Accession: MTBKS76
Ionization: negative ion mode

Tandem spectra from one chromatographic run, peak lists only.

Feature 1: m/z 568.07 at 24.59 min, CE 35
pic 206.98 / 24
pic 304.07 / 19
pic 325.06 / 2
pic 347.84 / 100
pic 348.85 / 4
pic 405.32 / 2
pic 416.92 / 3
pic 453.37 / 2
pic 499.99 / 2
pic 500.68 / 7
pic 508.93 / 4
pic 510.82 / 3
pic 520.56 / 10
pic 521.76 / 19
pic 523.07 / 10
pic 524.08 / 3
pic 548.56 / 4
pic 549.30 / 3

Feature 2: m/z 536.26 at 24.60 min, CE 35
pic 269.17 / 3
pic 372.98 / 2
pic 377.37 / 1
pic 398.91 / 2
pic 399.96 / 1
pic 400.75 / 2
pic 445.83 / 1
pic 446.75 / 1
pic 449.20 / 100
pic 450.14 / 17
pic 466.69 / 4
pic 468.10 / 4
pic 476.74 / 1
pic 482.54 / 1
pic 489.15 / 4
pic 489.95 / 1
pic 490.83 / 6
pic 517.18 / 4

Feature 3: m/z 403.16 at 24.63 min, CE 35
pic 197.07 / 8
pic 198.21 / 1
pic 241.02 / 100
pic 242.03 / 12
pic 333.70 / 2
pic 335.03 / 3
pic 343.02 / 2
pic 355.98 / 1
pic 357.92 / 1
pic 359.25 / 1
pic 360.08 / 2
pic 384.93 / 2

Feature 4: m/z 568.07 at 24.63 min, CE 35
pic 207.03 / 15
pic 218.90 / 3
pic 304.05 / 19
pic 347.85 / 100
pic 348.91 / 7
pic 430.37 / 3
pic 432.69 / 3
pic 449.17 / 3
pic 482.79 / 3
pic 498.94 / 6
pic 500.69 / 11
pic 520.17 / 3
pic 521.14 / 8
pic 522.07 / 4
pic 522.89 / 10
pic 524.23 / 6
pic 548.98 / 3
pic 551.06 / 3

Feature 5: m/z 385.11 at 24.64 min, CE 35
pic 223.05 / 11
pic 224.09 / 2
pic 246.95 / 4
pic 248.90 / 1
pic 265.05 / 55
pic 266.11 / 7
pic 276.98 / 4
pic 288.96 / 1
pic 294.99 / 100
pic 296.07 / 11
pic 316.85 / 5
pic 324.96 / 56
pic 326.11 / 7
pic 326.94 / 1
pic 338.57 / 1
pic 347.85 / 29
pic 348.94 / 4
pic 366.84 / 5

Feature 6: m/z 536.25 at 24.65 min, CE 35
pic 389.57 / 2
pic 409.45 / 2
pic 445.75 / 3
pic 449.22 / 100
pic 450.18 / 15
pic 452.44 / 3
pic 463.42 / 2
pic 466.88 / 9
pic 468.07 / 4
pic 469.02 / 6
pic 478.86 / 2
pic 488.83 / 7
pic 489.87 / 11
pic 490.81 / 6
pic 493.22 / 5
pic 500.25 / 4
pic 516.58 / 6
pic 518.92 / 5

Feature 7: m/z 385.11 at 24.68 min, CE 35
pic 223.09 / 16
pic 223.92 / 3
pic 247.02 / 4
pic 248.80 / 2
pic 265.08 / 84
pic 266.08 / 7
pic 277.11 / 9
pic 295.00 / 100
pic 296.01 / 12
pic 316.61 / 3
pic 324.95 / 58
pic 325.93 / 8
pic 326.80 / 2
pic 338.87 / 3
pic 339.99 / 3
pic 347.77 / 23
pic 348.87 / 5
pic 366.96 / 8

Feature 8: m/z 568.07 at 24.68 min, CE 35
pic 206.93 / 14
pic 218.92 / 4
pic 304.10 / 17
pic 322.75 / 2
pic 347.86 / 100
pic 348.87 / 3
pic 415.78 / 2
pic 431.06 / 4
pic 484.64 / 3
pic 498.73 / 3
pic 500.59 / 7
pic 508.85 / 3
pic 510.27 / 3
pic 519.80 / 3
pic 520.96 / 10
pic 521.92 / 8
pic 523.09 / 8
pic 524.61 / 4

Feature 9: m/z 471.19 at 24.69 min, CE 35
pic 220.79 / 75
pic 248.14 / 12
pic 263.10 / 100
pic 282.79 / 8
pic 287.08 / 9
pic 334.22 / 14
pic 358.81 / 8
pic 381.04 / 13
pic 383.27 / 13
pic 402.96 / 42
pic 412.89 / 18
pic 424.13 / 40
pic 424.98 / 32
pic 425.92 / 27
pic 427.00 / 47
pic 427.95 / 12
pic 428.94 / 10
pic 452.22 / 14

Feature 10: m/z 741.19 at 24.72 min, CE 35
pic 255.13 / 8
pic 271.06 / 21
pic 273.00 / 6
pic 297.01 / 5
pic 298.96 / 14
pic 299.98 / 99
pic 300.93 / 69
pic 301.94 / 7
pic 325.16 / 5
pic 343.04 / 20
pic 464.91 / 6
pic 474.99 / 32
pic 547.08 / 9
pic 591.08 / 58
pic 592.09 / 15
pic 609.07 / 100
pic 610.07 / 30
pic 723.06 / 14

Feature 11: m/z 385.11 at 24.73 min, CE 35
pic 222.94 / 13
pic 247.12 / 4
pic 264.99 / 79
pic 266.00 / 9
pic 277.01 / 6
pic 295.03 / 100
pic 296.14 / 8
pic 316.98 / 3
pic 325.01 / 57
pic 326.03 / 7
pic 326.84 / 3
pic 328.92 / 2
pic 338.96 / 1
pic 347.20 / 2
pic 347.86 / 17
pic 349.06 / 2
pic 366.93 / 7
pic 367.90 / 2

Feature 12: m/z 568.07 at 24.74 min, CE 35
pic 207.07 / 15
pic 218.96 / 4
pic 221.08 / 4
pic 304.07 / 23
pic 347.89 / 100
pic 349.16 / 6
pic 416.74 / 3
pic 484.26 / 5
pic 484.95 / 3
pic 498.54 / 4
pic 500.98 / 4
pic 508.88 / 10
pic 510.88 / 6
pic 520.66 / 11
pic 521.56 / 11
pic 522.16 / 5
pic 523.18 / 14
pic 548.82 / 3

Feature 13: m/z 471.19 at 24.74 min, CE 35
pic 205.07 / 15
pic 263.17 / 29
pic 289.04 / 17
pic 306.15 / 15
pic 308.97 / 12
pic 333.86 / 16
pic 335.04 / 13
pic 380.88 / 18
pic 381.96 / 14
pic 386.75 / 13
pic 401.89 / 30
pic 402.77 / 60
pic 410.70 / 19
pic 415.17 / 11
pic 424.01 / 19
pic 424.93 / 60
pic 426.40 / 100
pic 427.11 / 30

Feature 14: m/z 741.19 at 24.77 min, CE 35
pic 255.05 / 7
pic 271.01 / 19
pic 272.14 / 5
pic 273.11 / 5
pic 299.10 / 7
pic 300.01 / 100
pic 300.98 / 60
pic 302.05 / 8
pic 343.00 / 21
pic 373.09 / 5
pic 475.02 / 24
pic 476.10 / 6
pic 547.08 / 7
pic 590.99 / 44
pic 592.12 / 11
pic 609.08 / 85
pic 610.11 / 24
pic 723.11 / 11

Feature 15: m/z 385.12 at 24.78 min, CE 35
pic 223.05 / 11
pic 224.02 / 2
pic 247.06 / 5
pic 264.98 / 85
pic 266.08 / 10
pic 276.98 / 4
pic 295.02 / 100
pic 296.06 / 9
pic 316.85 / 2
pic 325.05 / 57
pic 325.99 / 6
pic 326.96 / 3
pic 338.39 / 1
pic 341.00 / 2
pic 347.26 / 1
pic 347.88 / 11
pic 348.90 / 3
pic 366.96 / 7

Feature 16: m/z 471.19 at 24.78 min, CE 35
pic 164.83 / 15
pic 220.85 / 80
pic 263.16 / 31
pic 282.99 / 18
pic 306.16 / 21
pic 329.03 / 17
pic 333.93 / 15
pic 349.84 / 19
pic 386.12 / 21
pic 402.72 / 55
pic 403.93 / 20
pic 412.98 / 17
pic 424.16 / 74
pic 424.92 / 100
pic 426.45 / 65
pic 427.36 / 19
pic 444.76 / 15
pic 452.80 / 27

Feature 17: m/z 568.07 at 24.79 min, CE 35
pic 207.07 / 19
pic 220.84 / 4
pic 304.17 / 14
pic 347.78 / 100
pic 348.77 / 10
pic 414.64 / 3
pic 437.53 / 2
pic 471.21 / 3
pic 499.06 / 7
pic 499.95 / 4
pic 500.93 / 7
pic 510.68 / 3
pic 519.68 / 3
pic 520.73 / 7
pic 521.62 / 20
pic 522.53 / 5
pic 523.20 / 3
pic 551.13 / 4

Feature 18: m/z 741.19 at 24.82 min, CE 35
pic 229.03 / 4
pic 254.90 / 12
pic 270.94 / 22
pic 299.96 / 100
pic 301.04 / 64
pic 302.09 / 8
pic 325.12 / 5
pic 343.03 / 25
pic 475.02 / 24
pic 476.10 / 5
pic 547.10 / 5
pic 573.19 / 4
pic 591.08 / 49
pic 592.10 / 11
pic 608.99 / 85
pic 610.16 / 23
pic 723.07 / 15
pic 724.12 / 4

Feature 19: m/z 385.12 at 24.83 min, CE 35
pic 223.03 / 15
pic 247.08 / 3
pic 264.97 / 82
pic 266.06 / 8
pic 277.05 / 4
pic 295.02 / 100
pic 295.97 / 12
pic 316.55 / 1
pic 325.09 / 60
pic 326.06 / 8
pic 326.86 / 2
pic 338.93 / 1
pic 339.89 / 2
pic 340.91 / 2
pic 347.86 / 17
pic 348.94 / 3
pic 354.88 / 1
pic 366.86 / 7

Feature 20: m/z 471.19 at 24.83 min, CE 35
pic 220.68 / 73
pic 305.54 / 14
pic 318.75 / 12
pic 357.17 / 10
pic 365.08 / 21
pic 373.87 / 9
pic 380.77 / 17
pic 387.62 / 12
pic 401.83 / 26
pic 402.84 / 32
pic 403.96 / 10
pic 410.11 / 10
pic 412.93 / 22
pic 424.80 / 100
pic 425.88 / 34
pic 426.75 / 43
pic 427.97 / 32
pic 453.62 / 20

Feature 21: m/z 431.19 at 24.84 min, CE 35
pic 178.96 / 7
pic 207.11 / 4
pic 267.04 / 2
pic 294.84 / 1
pic 304.14 / 2
pic 347.80 / 10
pic 361.93 / 1
pic 362.71 / 2
pic 364.08 / 1
pic 364.97 / 1
pic 383.99 / 2
pic 385.03 / 100
pic 386.03 / 27
pic 387.02 / 1

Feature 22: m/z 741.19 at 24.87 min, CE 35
pic 255.08 / 13
pic 271.05 / 18
pic 273.16 / 5
pic 299.25 / 9
pic 300.02 / 100
pic 301.00 / 49
pic 302.08 / 5
pic 343.07 / 18
pic 373.03 / 4
pic 465.00 / 4
pic 474.98 / 21
pic 547.08 / 7
pic 591.04 / 41
pic 592.21 / 14
pic 609.03 / 84
pic 610.08 / 21
pic 723.15 / 11
pic 724.03 / 4

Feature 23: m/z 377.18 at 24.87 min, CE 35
pic 142.90 / 2
pic 161.00 / 3
pic 173.20 / 2
pic 178.99 / 14
pic 232.01 / 2
pic 288.61 / 2
pic 306.32 / 2
pic 307.53 / 2
pic 311.71 / 2
pic 321.01 / 4
pic 330.96 / 100
pic 331.92 / 32
pic 332.89 / 39
pic 333.86 / 13
pic 342.03 / 2
pic 349.06 / 2
pic 358.89 / 4
pic 360.17 / 2

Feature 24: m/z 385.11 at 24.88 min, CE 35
pic 222.98 / 11
pic 246.98 / 3
pic 249.01 / 2
pic 265.00 / 68
pic 266.12 / 5
pic 277.01 / 6
pic 295.01 / 100
pic 296.10 / 10
pic 316.74 / 3
pic 325.00 / 54
pic 326.05 / 7
pic 326.83 / 6
pic 341.05 / 2
pic 342.07 / 2
pic 347.81 / 25
pic 349.01 / 4
pic 366.94 / 7
pic 367.91 / 2

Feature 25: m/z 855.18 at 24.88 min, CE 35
pic 324.84 / 10
pic 531.72 / 14
pic 629.10 / 10
pic 657.25 / 16
pic 674.14 / 11
pic 739.19 / 19
pic 741.07 / 62
pic 741.68 / 10
pic 751.17 / 12
pic 785.14 / 27
pic 807.05 / 100
pic 808.41 / 43
pic 809.22 / 30
pic 810.01 / 12
pic 811.42 / 17
pic 816.87 / 21
pic 836.13 / 25
pic 838.34 / 17

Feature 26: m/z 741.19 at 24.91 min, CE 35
pic 242.98 / 4
pic 255.10 / 9
pic 271.00 / 19
pic 299.15 / 8
pic 299.95 / 100
pic 300.97 / 60
pic 302.05 / 5
pic 325.09 / 8
pic 342.95 / 20
pic 474.91 / 24
pic 547.19 / 12
pic 573.00 / 6
pic 591.01 / 43
pic 592.03 / 9
pic 609.13 / 79
pic 610.13 / 20
pic 723.06 / 13
pic 724.08 / 4

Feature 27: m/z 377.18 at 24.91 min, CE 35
pic 143.07 / 1
pic 161.00 / 2
pic 178.95 / 16
pic 179.85 / 2
pic 289.87 / 1
pic 309.01 / 2
pic 310.01 / 2
pic 319.92 / 1
pic 320.83 / 2
pic 329.65 / 1
pic 330.99 / 100
pic 331.90 / 16
pic 332.78 / 21
pic 333.80 / 2
pic 340.81 / 3
pic 344.75 / 2
pic 345.63 / 2
pic 358.91 / 2

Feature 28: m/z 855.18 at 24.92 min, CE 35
pic 415.36 / 11
pic 474.44 / 8
pic 612.71 / 8
pic 634.87 / 9
pic 741.16 / 81
pic 743.02 / 8
pic 765.60 / 18
pic 786.78 / 8
pic 793.10 / 12
pic 806.93 / 100
pic 808.13 / 19
pic 809.06 / 51
pic 810.26 / 22
pic 817.20 / 8
pic 832.80 / 8
pic 833.63 / 7
pic 835.21 / 9
pic 838.94 / 8

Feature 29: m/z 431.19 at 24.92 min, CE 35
pic 160.98 / 1
pic 179.04 / 6
pic 207.18 / 2
pic 224.97 / 1
pic 304.18 / 1
pic 347.86 / 5
pic 362.87 / 3
pic 385.00 / 100
pic 386.01 / 27
pic 386.98 / 2
pic 412.95 / 1

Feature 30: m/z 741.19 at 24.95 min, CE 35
pic 255.06 / 9
pic 271.07 / 19
pic 273.11 / 6
pic 299.04 / 8
pic 299.98 / 100
pic 300.96 / 61
pic 302.03 / 6
pic 343.04 / 18
pic 344.14 / 4
pic 373.17 / 4
pic 474.98 / 22
pic 476.13 / 5
pic 547.15 / 6
pic 591.08 / 41
pic 592.13 / 9
pic 609.04 / 83
pic 610.14 / 24
pic 722.98 / 13

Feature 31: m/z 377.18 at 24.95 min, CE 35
pic 118.97 / 2
pic 160.91 / 2
pic 178.34 / 2
pic 178.99 / 16
pic 180.05 / 1
pic 293.08 / 1
pic 308.92 / 1
pic 318.87 / 1
pic 331.05 / 100
pic 332.03 / 20
pic 332.93 / 14
pic 333.95 / 4
pic 344.99 / 1
pic 357.88 / 2
pic 359.14 / 1

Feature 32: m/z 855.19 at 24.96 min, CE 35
pic 366.20 / 9
pic 515.19 / 8
pic 720.16 / 11
pic 741.19 / 91
pic 742.22 / 9
pic 744.33 / 9
pic 770.26 / 11
pic 771.31 / 15
pic 784.76 / 16
pic 796.80 / 8
pic 807.00 / 100
pic 807.93 / 31
pic 809.13 / 72
pic 810.06 / 14
pic 823.31 / 10
pic 835.30 / 20
pic 836.05 / 11
pic 837.05 / 8

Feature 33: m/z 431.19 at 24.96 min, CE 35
pic 178.98 / 4
pic 207.05 / 1
pic 347.38 / 1
pic 348.04 / 1
pic 385.01 / 100
pic 386.13 / 20
pic 413.93 / 1

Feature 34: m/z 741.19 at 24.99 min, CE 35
pic 254.93 / 12
pic 271.00 / 23
pic 273.10 / 5
pic 299.18 / 10
pic 300.02 / 88
pic 300.95 / 71
pic 301.83 / 6
pic 342.97 / 22
pic 355.07 / 6
pic 373.13 / 5
pic 474.94 / 25
pic 547.26 / 8
pic 573.10 / 5
pic 590.98 / 43
pic 592.06 / 15
pic 609.05 / 100
pic 610.16 / 27
pic 723.05 / 15

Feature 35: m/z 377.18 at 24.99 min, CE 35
pic 118.90 / 2
pic 143.00 / 3
pic 175.07 / 1
pic 178.98 / 16
pic 274.83 / 1
pic 280.82 / 1
pic 308.84 / 2
pic 330.97 / 100
pic 332.07 / 25
pic 333.03 / 10
pic 333.89 / 4
pic 359.25 / 2

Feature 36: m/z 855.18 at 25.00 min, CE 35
pic 631.10 / 13
pic 678.86 / 7
pic 693.13 / 13
pic 708.71 / 10
pic 719.12 / 10
pic 740.99 / 84
pic 752.73 / 12
pic 755.65 / 9
pic 764.96 / 7
pic 770.89 / 21
pic 772.35 / 21
pic 787.18 / 8
pic 806.94 / 100
pic 808.04 / 64
pic 809.01 / 90
pic 809.80 / 19
pic 835.35 / 10
pic 836.44 / 16

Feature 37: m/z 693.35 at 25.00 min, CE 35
pic 365.22 / 3
pic 407.29 / 3
pic 408.36 / 1
pic 449.29 / 1
pic 529.22 / 100
pic 530.21 / 30
pic 531.26 / 4
pic 555.23 / 2
pic 571.20 / 19
pic 572.22 / 7
pic 583.18 / 4
pic 584.30 / 1
pic 599.44 / 2
pic 647.16 / 1
pic 675.57 / 1

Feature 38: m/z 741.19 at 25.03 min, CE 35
pic 255.10 / 13
pic 270.92 / 22
pic 299.30 / 13
pic 299.99 / 100
pic 300.96 / 64
pic 302.02 / 7
pic 325.07 / 5
pic 343.02 / 24
pic 373.12 / 5
pic 475.03 / 19
pic 547.14 / 10
pic 573.03 / 8
pic 591.10 / 48
pic 592.12 / 13
pic 609.09 / 100
pic 609.99 / 25
pic 723.14 / 13
pic 724.09 / 5

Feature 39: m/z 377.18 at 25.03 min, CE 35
pic 143.07 / 1
pic 161.08 / 2
pic 178.80 / 16
pic 308.16 / 2
pic 331.00 / 100
pic 331.99 / 11
pic 332.80 / 8
pic 333.81 / 3
pic 358.92 / 2

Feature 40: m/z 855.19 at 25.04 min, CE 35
pic 536.98 / 6
pic 691.39 / 4
pic 718.84 / 10
pic 735.16 / 4
pic 740.57 / 5
pic 741.18 / 65
pic 754.40 / 7
pic 757.26 / 5
pic 763.01 / 5
pic 771.14 / 10
pic 778.20 / 9
pic 792.08 / 7
pic 806.95 / 100
pic 807.96 / 46
pic 808.94 / 51
pic 810.00 / 21
pic 831.20 / 8
pic 838.25 / 4

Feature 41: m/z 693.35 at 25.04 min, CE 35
pic 365.31 / 4
pic 407.17 / 6
pic 408.23 / 1
pic 529.31 / 100
pic 530.25 / 30
pic 531.36 / 4
pic 555.12 / 2
pic 571.22 / 21
pic 572.37 / 8
pic 583.35 / 4
pic 599.31 / 1
pic 646.87 / 1
pic 674.95 / 2

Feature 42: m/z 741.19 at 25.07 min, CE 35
pic 255.04 / 11
pic 270.99 / 19
pic 299.14 / 7
pic 300.02 / 100
pic 301.01 / 72
pic 302.04 / 8
pic 325.04 / 5
pic 343.06 / 19
pic 465.04 / 5
pic 474.95 / 26
pic 547.08 / 7
pic 573.18 / 6
pic 591.06 / 58
pic 592.09 / 11
pic 609.01 / 95
pic 610.06 / 28
pic 723.02 / 12
pic 724.02 / 5

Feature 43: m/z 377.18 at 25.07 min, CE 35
pic 143.00 / 1
pic 160.95 / 1
pic 178.93 / 14
pic 330.94 / 100
pic 331.89 / 15
pic 332.81 / 11
pic 333.81 / 3
pic 358.70 / 1

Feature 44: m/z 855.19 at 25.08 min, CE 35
pic 632.91 / 6
pic 708.68 / 6
pic 718.81 / 8
pic 741.26 / 35
pic 742.24 / 23
pic 766.22 / 6
pic 771.29 / 23
pic 772.87 / 8
pic 784.35 / 8
pic 785.10 / 11
pic 786.36 / 6
pic 787.28 / 6
pic 807.01 / 100
pic 807.97 / 31
pic 808.91 / 62
pic 809.68 / 7
pic 816.91 / 9
pic 830.57 / 6

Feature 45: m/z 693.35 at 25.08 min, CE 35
pic 365.38 / 3
pic 384.24 / 1
pic 407.25 / 5
pic 408.28 / 2
pic 529.23 / 100
pic 530.16 / 33
pic 531.31 / 5
pic 555.26 / 1
pic 571.17 / 19
pic 572.25 / 8
pic 583.22 / 3
pic 584.27 / 1
pic 599.35 / 2
pic 646.99 / 2
pic 675.42 / 2

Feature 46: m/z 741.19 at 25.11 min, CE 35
pic 255.05 / 9
pic 271.00 / 18
pic 299.00 / 6
pic 299.99 / 100
pic 300.97 / 62
pic 302.09 / 13
pic 324.98 / 7
pic 343.00 / 18
pic 355.01 / 5
pic 475.04 / 25
pic 547.18 / 7
pic 573.06 / 6
pic 591.11 / 48
pic 592.18 / 13
pic 609.05 / 76
pic 610.02 / 26
pic 723.03 / 12
pic 724.01 / 5

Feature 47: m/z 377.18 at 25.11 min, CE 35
pic 161.01 / 3
pic 178.97 / 12
pic 331.02 / 100
pic 331.98 / 11
pic 332.78 / 9

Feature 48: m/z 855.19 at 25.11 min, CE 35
pic 578.72 / 3
pic 692.97 / 3
pic 694.17 / 3
pic 699.09 / 8
pic 712.03 / 4
pic 717.31 / 3
pic 740.97 / 62
pic 741.94 / 22
pic 743.37 / 6
pic 756.36 / 8
pic 771.00 / 11
pic 786.35 / 10
pic 795.75 / 5
pic 807.01 / 100
pic 808.02 / 25
pic 808.92 / 39
pic 809.66 / 7
pic 836.60 / 8

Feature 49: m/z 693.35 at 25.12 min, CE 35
pic 365.20 / 3
pic 407.27 / 4
pic 408.24 / 1
pic 449.28 / 1
pic 529.28 / 100
pic 530.24 / 33
pic 531.30 / 4
pic 571.21 / 22
pic 572.35 / 7
pic 583.29 / 3
pic 584.36 / 2
pic 599.30 / 1
pic 647.10 / 2
pic 675.17 / 1

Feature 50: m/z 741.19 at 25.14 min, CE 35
pic 255.11 / 11
pic 271.01 / 17
pic 272.26 / 5
pic 299.94 / 100
pic 300.98 / 61
pic 302.03 / 8
pic 325.01 / 6
pic 342.20 / 4
pic 343.02 / 12
pic 354.96 / 5
pic 475.00 / 19
pic 547.20 / 5
pic 573.00 / 4
pic 591.06 / 37
pic 592.11 / 9
pic 608.98 / 67
pic 610.00 / 18
pic 723.10 / 9

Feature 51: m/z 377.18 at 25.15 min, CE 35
pic 130.84 / 1
pic 160.90 / 2
pic 178.96 / 8
pic 330.99 / 100
pic 332.02 / 16
pic 332.76 / 6
pic 333.76 / 2
pic 358.78 / 2

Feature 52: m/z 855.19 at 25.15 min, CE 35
pic 407.10 / 10
pic 430.15 / 5
pic 547.80 / 7
pic 596.99 / 5
pic 698.74 / 8
pic 741.17 / 87
pic 743.08 / 8
pic 769.63 / 5
pic 771.04 / 21
pic 804.85 / 6
pic 807.03 / 98
pic 807.95 / 100
pic 808.83 / 75
pic 810.02 / 7
pic 811.33 / 6
pic 824.92 / 5
pic 831.62 / 6
pic 834.69 / 5

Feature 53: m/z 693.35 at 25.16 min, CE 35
pic 365.30 / 3
pic 407.35 / 4
pic 408.38 / 1
pic 449.37 / 2
pic 529.26 / 100
pic 530.25 / 32
pic 531.19 / 4
pic 555.41 / 1
pic 571.23 / 23
pic 572.23 / 6
pic 583.28 / 3
pic 599.38 / 1
pic 647.00 / 1
pic 675.22 / 2

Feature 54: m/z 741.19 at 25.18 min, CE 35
pic 255.06 / 11
pic 271.03 / 18
pic 272.03 / 4
pic 298.99 / 5
pic 300.01 / 100
pic 300.99 / 54
pic 302.05 / 6
pic 325.09 / 4
pic 342.92 / 18
pic 475.13 / 24
pic 547.07 / 7
pic 591.12 / 44
pic 592.17 / 14
pic 609.04 / 91
pic 610.08 / 18
pic 651.01 / 5
pic 723.16 / 14
pic 724.20 / 4

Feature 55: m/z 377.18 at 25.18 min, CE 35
pic 160.81 / 1
pic 178.99 / 5
pic 309.15 / 1
pic 331.02 / 100
pic 331.88 / 14
pic 332.81 / 8
pic 333.92 / 2
pic 358.38 / 1

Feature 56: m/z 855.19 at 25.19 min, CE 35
pic 583.41 / 7
pic 645.08 / 9
pic 719.25 / 17
pic 741.10 / 100
pic 742.02 / 22
pic 743.04 / 10
pic 763.22 / 17
pic 770.27 / 6
pic 771.48 / 6
pic 778.90 / 5
pic 785.78 / 7
pic 791.56 / 6
pic 806.92 / 72
pic 807.77 / 50
pic 808.63 / 69
pic 809.78 / 35
pic 810.84 / 8
pic 815.25 / 11

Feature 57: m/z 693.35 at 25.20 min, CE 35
pic 365.23 / 2
pic 407.29 / 5
pic 449.25 / 2
pic 529.24 / 100
pic 530.21 / 29
pic 531.28 / 4
pic 555.30 / 1
pic 571.24 / 21
pic 572.26 / 6
pic 573.35 / 1
pic 583.28 / 3
pic 584.31 / 1
pic 599.31 / 1
pic 646.96 / 2
pic 675.22 / 2

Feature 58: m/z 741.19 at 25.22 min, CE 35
pic 229.13 / 5
pic 254.98 / 12
pic 271.03 / 18
pic 298.94 / 6
pic 299.93 / 100
pic 300.98 / 67
pic 301.99 / 8
pic 325.02 / 5
pic 343.04 / 17
pic 343.97 / 4
pic 475.06 / 19
pic 475.98 / 5
pic 547.18 / 10
pic 591.00 / 44
pic 592.14 / 15
pic 609.06 / 92
pic 610.06 / 23
pic 723.15 / 10

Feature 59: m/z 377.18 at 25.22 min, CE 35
pic 160.93 / 2
pic 178.96 / 7
pic 286.02 / 1
pic 330.93 / 100
pic 331.93 / 14
pic 332.80 / 13
pic 333.75 / 4
pic 344.96 / 1
pic 358.74 / 1

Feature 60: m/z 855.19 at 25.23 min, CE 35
pic 521.37 / 5
pic 601.98 / 5
pic 661.24 / 5
pic 741.14 / 100
pic 742.04 / 13
pic 743.25 / 6
pic 763.08 / 11
pic 766.65 / 8
pic 784.70 / 10
pic 786.25 / 5
pic 787.67 / 6
pic 806.92 / 76
pic 807.96 / 29
pic 808.93 / 38
pic 809.64 / 5
pic 810.32 / 5
pic 818.80 / 6
pic 837.32 / 7
